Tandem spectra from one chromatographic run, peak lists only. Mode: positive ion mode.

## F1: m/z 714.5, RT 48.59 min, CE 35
[573.5]=100

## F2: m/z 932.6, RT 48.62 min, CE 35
[313.5]=24
[545.4]=21
[573.7]=15
[591.4]=100
[599.7]=16
[631.6]=20
[635.3]=48
[648.7]=18
[653.9]=37
[658.4]=27
[659.6]=19
[663.4]=18
[677.3]=23
[681.5]=22
[753.1]=18
[767.6]=20
[886.6]=15
[900.8]=25

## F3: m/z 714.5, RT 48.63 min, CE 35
[573.5]=100

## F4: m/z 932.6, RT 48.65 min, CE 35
[313.5]=49
[357.2]=26
[573.6]=100
[591.3]=100
[615.6]=30
[623.2]=29
[636.4]=46
[656.7]=55
[661.7]=35
[675.5]=56
[677.7]=25
[682.7]=28
[688.0]=27
[735.6]=44
[771.1]=29
[855.3]=30
[912.6]=32
[913.2]=27

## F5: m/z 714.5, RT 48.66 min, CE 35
[573.5]=100

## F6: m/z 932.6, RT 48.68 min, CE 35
[313.7]=11
[317.4]=13
[335.4]=32
[496.0]=10
[502.4]=10
[521.4]=11
[573.7]=46
[591.3]=100
[621.4]=13
[653.2]=12
[660.8]=12
[675.7]=15
[677.5]=13
[700.7]=11
[770.1]=32
[841.6]=11
[897.0]=15
[914.6]=11

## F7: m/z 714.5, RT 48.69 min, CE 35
[573.5]=100

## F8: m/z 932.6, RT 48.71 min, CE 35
[313.2]=23
[573.5]=35
[579.6]=20
[591.4]=100
[648.6]=17
[653.4]=32
[654.5]=22
[659.6]=15
[675.6]=18
[679.5]=22
[681.4]=19
[771.4]=14
[856.7]=16
[868.2]=39
[879.4]=15
[913.7]=42
[914.4]=16
[915.2]=20

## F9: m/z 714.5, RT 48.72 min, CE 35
[573.5]=100

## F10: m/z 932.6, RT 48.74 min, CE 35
[313.4]=10
[573.6]=66
[575.6]=13
[591.5]=100
[655.2]=17
[676.4]=16
[678.1]=10
[681.6]=18
[682.5]=9
[729.7]=15
[753.0]=14
[869.6]=9
[870.7]=21
[895.9]=9
[896.6]=11
[897.5]=12
[912.5]=26
[914.6]=43

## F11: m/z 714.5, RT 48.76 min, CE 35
[573.5]=100

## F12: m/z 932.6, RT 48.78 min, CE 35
[335.3]=17
[422.2]=9
[512.7]=9
[573.6]=22
[591.3]=100
[640.8]=14
[653.5]=10
[655.3]=14
[681.6]=28
[717.6]=10
[752.1]=8
[776.5]=9
[868.6]=12
[872.7]=10
[884.9]=10
[897.3]=11
[913.6]=16
[914.6]=11

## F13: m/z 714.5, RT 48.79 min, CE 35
[573.5]=100

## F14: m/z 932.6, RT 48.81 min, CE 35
[573.4]=24
[591.3]=100
[624.3]=21
[653.6]=17
[655.1]=31
[660.5]=14
[681.1]=20
[744.1]=17
[769.9]=13
[775.6]=14
[800.8]=13
[817.5]=19
[871.6]=14
[873.8]=15
[897.2]=69
[901.6]=14
[913.7]=20
[914.5]=36

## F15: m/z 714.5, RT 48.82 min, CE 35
[573.5]=100

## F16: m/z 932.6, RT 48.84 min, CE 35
[313.1]=24
[335.3]=31
[558.4]=22
[573.5]=67
[591.0]=56
[591.7]=45
[653.4]=42
[654.5]=31
[655.5]=52
[681.5]=88
[708.6]=22
[730.1]=44
[769.5]=47
[786.3]=45
[886.9]=23
[897.7]=27
[913.5]=100
[914.3]=45

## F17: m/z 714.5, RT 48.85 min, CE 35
[573.5]=100

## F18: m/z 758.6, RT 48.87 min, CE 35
[478.5]=24
[481.4]=26
[496.5]=100
[502.7]=78
[519.2]=24
[599.4]=38
[613.5]=35
[614.6]=43
[615.6]=62
[616.5]=63
[617.6]=68
[618.4]=18
[669.5]=17
[695.6]=22
[721.2]=32
[739.1]=20
[740.3]=29
[741.5]=62

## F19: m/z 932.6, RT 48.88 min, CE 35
[313.5]=44
[564.0]=24
[573.7]=66
[590.9]=38
[591.5]=91
[625.4]=32
[655.6]=21
[681.5]=56
[733.8]=25
[847.9]=19
[868.7]=28
[870.7]=23
[897.2]=46
[897.9]=20
[900.5]=22
[913.5]=100
[914.3]=24
[915.3]=27

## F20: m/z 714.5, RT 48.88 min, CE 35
[573.5]=100

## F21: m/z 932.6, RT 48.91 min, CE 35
[335.1]=19
[573.5]=20
[591.4]=100
[603.1]=13
[624.7]=15
[635.0]=13
[654.3]=19
[675.4]=15
[681.3]=31
[770.5]=14
[773.9]=16
[847.3]=13
[864.6]=13
[869.4]=36
[896.9]=51
[897.6]=31
[913.9]=29
[914.8]=24

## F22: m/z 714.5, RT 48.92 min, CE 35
[573.5]=100

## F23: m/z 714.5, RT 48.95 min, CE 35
[573.5]=100

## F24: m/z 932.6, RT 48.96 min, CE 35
[335.2]=18
[423.4]=14
[591.4]=51
[621.1]=14
[626.5]=15
[653.4]=33
[654.4]=13
[655.4]=29
[681.6]=62
[710.9]=12
[716.3]=15
[804.2]=12
[867.5]=23
[871.8]=24
[885.7]=17
[897.3]=100
[913.5]=18
[914.8]=33

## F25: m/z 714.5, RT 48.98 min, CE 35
[573.5]=100

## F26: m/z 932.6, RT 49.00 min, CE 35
[433.7]=19
[573.4]=49
[591.4]=94
[655.3]=20
[660.1]=26
[675.7]=22
[681.5]=43
[700.4]=20
[735.3]=26
[770.5]=17
[771.8]=17
[832.8]=17
[843.7]=17
[872.8]=54
[897.1]=100
[899.6]=22
[913.6]=37
[914.6]=64

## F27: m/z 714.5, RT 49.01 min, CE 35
[573.5]=100

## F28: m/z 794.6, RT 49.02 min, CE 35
[407.4]=9
[528.6]=7
[553.7]=5
[559.5]=7
[597.7]=14
[611.5]=5
[615.5]=100
[632.6]=7
[650.6]=8
[651.7]=6
[653.8]=6
[682.6]=6
[735.4]=29
[748.4]=18
[749.6]=40
[767.9]=7
[776.6]=17
[777.6]=8

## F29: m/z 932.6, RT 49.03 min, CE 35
[335.3]=22
[457.0]=35
[573.6]=22
[590.9]=46
[591.5]=89
[622.4]=22
[648.1]=22
[653.4]=100
[655.4]=66
[673.7]=31
[681.4]=65
[839.6]=23
[868.3]=26
[888.7]=22
[897.6]=44
[913.5]=35
[914.9]=81
[915.7]=45

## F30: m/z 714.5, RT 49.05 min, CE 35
[573.4]=100

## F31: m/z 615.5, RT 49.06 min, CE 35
[335.5]=5
[337.4]=7
[339.4]=5
[489.5]=5
[491.5]=6
[503.5]=9
[505.4]=10
[517.5]=7
[523.5]=24
[531.5]=8
[541.6]=18
[545.6]=6
[559.5]=9
[579.6]=6
[597.6]=100

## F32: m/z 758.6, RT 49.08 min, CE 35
[241.4]=35
[317.2]=26
[337.6]=27
[371.3]=38
[438.2]=29
[445.4]=27
[461.3]=29
[479.4]=47
[597.8]=26
[614.4]=36
[615.5]=40
[616.7]=54
[629.2]=25
[723.6]=100
[725.9]=44
[739.2]=28
[740.6]=28
[741.5]=66

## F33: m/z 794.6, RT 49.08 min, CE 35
[337.6]=4
[416.8]=4
[429.5]=6
[449.6]=4
[547.7]=5
[597.6]=20
[611.5]=6
[615.5]=100
[708.5]=4
[734.9]=5
[735.6]=9
[748.5]=5
[749.5]=16
[750.8]=7
[759.5]=14
[763.3]=4
[776.4]=10

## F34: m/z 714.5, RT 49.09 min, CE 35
[573.5]=100

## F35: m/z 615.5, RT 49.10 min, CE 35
[307.5]=4
[317.3]=5
[335.4]=6
[337.4]=7
[489.5]=5
[491.5]=4
[503.6]=6
[505.6]=10
[517.5]=9
[523.5]=25
[531.4]=10
[541.6]=15
[545.5]=5
[559.5]=6
[597.5]=100

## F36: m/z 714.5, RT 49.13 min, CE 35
[573.5]=100

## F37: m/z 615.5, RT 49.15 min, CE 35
[335.3]=5
[337.4]=8
[339.5]=4
[477.5]=5
[489.5]=6
[491.5]=6
[503.5]=8
[505.6]=12
[517.4]=7
[523.6]=23
[531.6]=9
[541.6]=21
[545.4]=6
[559.6]=5
[579.6]=5
[597.6]=100

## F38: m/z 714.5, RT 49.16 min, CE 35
[573.5]=100

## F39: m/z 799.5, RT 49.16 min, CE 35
[519.4]=94
[521.4]=100

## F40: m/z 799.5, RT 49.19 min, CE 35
[519.4]=98
[521.4]=100

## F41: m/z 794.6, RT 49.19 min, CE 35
[451.5]=33
[549.2]=31
[616.5]=100
[623.0]=40
[646.3]=31
[653.7]=41
[683.6]=47
[705.7]=33
[707.7]=43
[721.5]=25
[735.5]=31
[736.4]=24
[749.7]=64
[750.7]=38
[751.7]=80
[760.6]=42
[777.2]=37
[777.9]=37

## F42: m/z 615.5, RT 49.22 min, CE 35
[335.3]=6
[337.4]=9
[339.5]=4
[417.5]=4
[489.4]=5
[491.5]=5
[503.6]=5
[505.5]=12
[517.5]=9
[523.5]=27
[531.5]=8
[541.5]=18
[545.4]=7
[559.6]=7
[579.6]=4
[597.5]=100

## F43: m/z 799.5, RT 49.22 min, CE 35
[519.4]=99
[521.4]=100

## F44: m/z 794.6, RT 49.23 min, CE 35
[338.4]=25
[390.4]=30
[447.3]=17
[463.6]=19
[517.1]=40
[615.3]=18
[616.5]=77
[652.4]=19
[654.8]=27
[667.2]=17
[697.9]=51
[705.7]=26
[735.5]=45
[736.5]=17
[737.7]=26
[749.6]=100
[760.4]=52
[777.4]=77

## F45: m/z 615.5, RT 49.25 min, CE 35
[335.4]=5
[337.4]=8
[339.4]=6
[489.5]=6
[491.5]=4
[503.5]=7
[505.5]=12
[517.5]=7
[523.6]=26
[531.4]=9
[541.6]=15
[545.7]=4
[559.6]=6
[579.6]=5
[597.6]=100

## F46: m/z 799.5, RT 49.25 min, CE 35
[519.4]=94
[521.4]=100

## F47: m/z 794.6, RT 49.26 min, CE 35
[317.3]=33
[329.2]=23
[503.3]=19
[598.6]=29
[604.8]=19
[615.8]=46
[616.7]=100
[654.8]=23
[662.8]=20
[707.3]=28
[721.7]=29
[735.5]=33
[736.5]=22
[747.2]=25
[749.7]=58
[750.6]=37
[751.4]=30
[777.4]=67

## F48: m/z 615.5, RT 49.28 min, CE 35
[261.4]=4
[335.4]=6
[337.4]=6
[339.3]=4
[475.5]=4
[489.4]=6
[491.6]=6
[503.5]=8
[505.5]=11
[517.4]=7
[523.5]=25
[531.5]=8
[541.5]=19
[545.5]=5
[559.6]=7
[579.6]=5
[597.5]=100

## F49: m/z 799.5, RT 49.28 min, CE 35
[519.4]=93
[521.4]=100

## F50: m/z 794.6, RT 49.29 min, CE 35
[479.5]=11
[491.5]=13
[515.5]=11
[533.0]=18
[535.4]=10
[545.6]=15
[583.5]=13
[598.6]=13
[616.4]=100
[695.6]=11
[706.8]=16
[731.5]=15
[736.3]=12
[749.5]=61
[750.6]=26
[751.6]=14
[759.6]=13
[777.6]=30

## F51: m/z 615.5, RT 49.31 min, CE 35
[335.3]=7
[337.3]=7
[339.4]=5
[403.5]=4
[491.5]=6
[503.4]=8
[505.6]=11
[517.5]=6
[523.5]=27
[531.5]=8
[541.6]=15
[545.5]=5
[559.6]=7
[579.7]=4
[597.5]=100

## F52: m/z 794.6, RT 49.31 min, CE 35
[426.5]=13
[565.5]=14
[587.6]=16
[597.6]=27
[615.8]=27
[616.6]=100
[635.6]=14
[652.5]=19
[663.5]=17
[683.7]=28
[691.7]=18
[698.0]=21
[707.8]=30
[749.6]=81
[751.1]=24
[767.6]=23
[777.5]=31
[778.2]=23

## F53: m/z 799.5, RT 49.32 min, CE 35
[519.4]=97
[521.4]=100

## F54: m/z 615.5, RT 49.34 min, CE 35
[261.4]=4
[333.4]=5
[335.3]=6
[337.4]=6
[339.4]=6
[475.5]=6
[489.6]=7
[491.5]=6
[503.5]=6
[505.5]=11
[517.6]=9
[523.6]=29
[531.5]=8
[541.6]=17
[545.5]=6
[559.5]=8
[579.5]=5
[597.5]=100

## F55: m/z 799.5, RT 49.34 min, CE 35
[519.4]=98
[521.4]=100

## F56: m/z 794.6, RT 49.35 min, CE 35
[255.3]=15
[305.5]=9
[585.8]=15
[591.7]=12
[616.4]=100
[623.8]=8
[649.7]=8
[652.7]=8
[683.7]=25
[697.9]=22
[736.5]=9
[748.7]=8
[749.9]=55
[750.6]=30
[752.5]=13
[759.8]=8
[760.8]=8
[777.0]=11

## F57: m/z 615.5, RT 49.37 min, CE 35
[333.4]=5
[335.3]=5
[337.3]=9
[339.5]=6
[357.3]=5
[477.6]=6
[489.4]=5
[491.5]=7
[503.5]=8
[505.6]=18
[517.5]=10
[523.5]=31
[531.5]=8
[541.5]=17
[545.6]=8
[559.5]=9
[579.6]=5
[597.5]=100

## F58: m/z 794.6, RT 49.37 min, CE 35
[307.3]=22
[322.6]=24
[497.5]=28
[527.5]=38
[549.6]=22
[563.8]=37
[598.9]=26
[607.6]=44
[611.1]=25
[615.7]=46
[616.6]=100
[652.7]=28
[714.7]=31
[720.3]=23
[736.4]=23
[749.5]=29
[750.6]=52
[751.3]=22

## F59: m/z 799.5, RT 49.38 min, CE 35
[519.4]=100
[520.5]=5
[521.4]=98

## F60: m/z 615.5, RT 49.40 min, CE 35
[317.4]=5
[335.3]=6
[337.4]=10
[339.4]=4
[385.4]=5
[475.5]=4
[489.5]=7
[491.5]=5
[503.5]=6
[505.5]=13
[517.5]=8
[523.5]=28
[531.5]=8
[541.5]=17
[545.5]=6
[559.6]=8
[597.6]=100

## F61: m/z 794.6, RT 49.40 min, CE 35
[367.0]=18
[421.5]=21
[453.1]=18
[514.7]=23
[515.5]=23
[551.1]=17
[576.5]=17
[590.1]=17
[616.6]=100
[619.4]=23
[695.5]=27
[697.5]=30
[735.5]=32
[749.6]=67
[750.5]=61
[777.1]=60
[777.9]=45
[778.6]=23

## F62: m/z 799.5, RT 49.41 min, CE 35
[519.4]=100
[521.4]=94

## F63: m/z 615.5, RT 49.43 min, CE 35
[335.4]=7
[337.3]=9
[339.4]=5
[357.5]=4
[475.4]=4
[489.5]=5
[491.5]=5
[503.5]=7
[505.6]=12
[517.5]=7
[523.6]=26
[531.5]=11
[541.5]=16
[545.6]=5
[557.6]=5
[559.6]=6
[579.6]=5
[597.5]=100

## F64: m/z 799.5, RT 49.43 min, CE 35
[519.4]=100
[521.4]=95

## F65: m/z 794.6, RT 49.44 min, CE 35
[251.1]=13
[283.0]=17
[309.2]=12
[336.4]=13
[497.7]=15
[509.7]=14
[537.3]=14
[606.9]=11
[616.6]=100
[633.4]=24
[651.4]=17
[652.7]=36
[697.6]=36
[737.0]=25
[748.9]=21
[749.8]=42
[750.7]=19
[752.1]=33

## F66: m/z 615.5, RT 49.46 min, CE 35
[261.4]=4
[335.5]=6
[337.3]=7
[339.5]=7
[477.5]=4
[489.5]=5
[491.6]=6
[503.5]=10
[505.5]=13
[517.5]=8
[523.5]=26
[531.4]=9
[541.5]=18
[545.5]=9
[557.5]=5
[559.5]=8
[579.7]=5
[597.5]=100

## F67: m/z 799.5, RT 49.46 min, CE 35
[519.4]=100
[521.4]=96

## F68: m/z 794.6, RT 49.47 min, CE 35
[271.1]=12
[495.5]=26
[515.4]=19
[523.4]=15
[615.9]=17
[616.7]=100
[651.3]=14
[662.1]=22
[707.8]=18
[723.6]=21
[735.5]=23
[736.5]=44
[749.5]=61
[750.5]=47
[751.6]=34
[777.8]=53
[778.9]=15
[794.7]=12

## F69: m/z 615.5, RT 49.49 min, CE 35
[335.4]=5
[337.4]=7
[339.5]=7
[475.5]=4
[489.5]=7
[491.5]=7
[503.6]=7
[505.6]=10
[517.5]=8
[523.5]=28
[531.5]=9
[541.5]=19
[545.6]=6
[559.6]=7
[597.5]=100

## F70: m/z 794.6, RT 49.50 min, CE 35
[363.2]=27
[504.0]=29
[598.6]=95
[609.2]=42
[615.8]=49
[616.6]=100
[649.3]=64
[665.2]=26
[683.7]=28
[697.6]=43
[735.1]=36
[736.6]=54
[749.5]=75
[751.0]=40
[761.7]=27
[767.6]=40
[777.2]=30
[778.0]=73

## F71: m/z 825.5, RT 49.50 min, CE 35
[533.4]=100
[534.5]=4

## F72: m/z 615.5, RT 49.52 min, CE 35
[335.4]=6
[337.4]=9
[339.3]=4
[477.5]=5
[489.5]=7
[491.5]=6
[503.5]=8
[505.4]=13
[517.4]=9
[523.5]=28
[531.5]=8
[541.6]=25
[545.6]=5
[559.5]=7
[579.6]=6
[597.5]=100

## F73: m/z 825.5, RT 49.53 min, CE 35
[533.4]=100
[534.5]=4

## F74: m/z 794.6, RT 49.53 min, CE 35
[385.4]=28
[457.0]=29
[483.4]=26
[616.0]=100
[616.8]=61
[646.9]=25
[649.6]=28
[659.7]=24
[669.4]=20
[697.6]=25
[707.5]=28
[715.7]=20
[735.6]=19
[736.3]=32
[749.6]=81
[750.9]=54
[767.7]=29
[777.5]=23

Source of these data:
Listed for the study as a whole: Medicago truncatula, blank sample
MS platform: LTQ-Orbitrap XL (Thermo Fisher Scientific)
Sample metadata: treatment: 18O-labeled; organism: Medicago truncatula; tissue: shoot; cultivar: Jemalong A17
Title: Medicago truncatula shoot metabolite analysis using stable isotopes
